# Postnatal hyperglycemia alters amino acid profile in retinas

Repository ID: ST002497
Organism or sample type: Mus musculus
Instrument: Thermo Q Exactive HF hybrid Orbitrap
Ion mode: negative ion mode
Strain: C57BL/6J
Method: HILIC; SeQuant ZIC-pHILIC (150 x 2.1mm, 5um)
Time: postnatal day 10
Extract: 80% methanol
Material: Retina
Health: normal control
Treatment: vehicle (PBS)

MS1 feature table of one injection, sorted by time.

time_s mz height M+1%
271 126.0377 1.5e4 -
271 91.0382 1.4e4 -
274 112.9627 1.5e4 -
275 185.0823 2.6e4 -
276 106.0596 5.7e4 -
276 258.9205 2.3e4 -
277 179.0564 1.2e4 -
280 117.0544 1.1e5 -
280 106.0203 5.8e4 -
280 107.0153 2.0e4 -
281 91.0054 1.6e4 -
281 119.0349 1.4e4 -
284 150.0340 2.0e4 -
286 187.0616 4.8e4 -
286 185.0824 3.5e4 -
286 188.0933 2.5e4 -
286 143.0350 2.0e4 -
286 119.0349 1.6e4 -
286 147.0302 1.5e4 -
286 172.0505 1.2e4 -
286 188.0818 1.1e4 -
287 135.0300 2.7e4 -
287 124.9901 2.1e4 -
287 160.0698 1.2e4 -
287 210.0069 1.2e4 -
288 176.0376 3.2e4 -
288 298.9130 2.9e4 -
288 276.9311 2.1e4 -
288 203.0486 1.6e4 -
290 146.0269 4.2e4 -
290 113.0344 3.6e4 -
290 99.0076 2.8e4 -
290 206.9490 2.2e4 -
290 320.8949 1.9e4 -
290 306.1553 1.4e4 -
290 163.1116 1.2e4 -
291 174.9537 1.9e4 -
295 107.0551 2.0e4 -
295 119.0351 1.8e4 -
295 143.0352 1.7e4 -
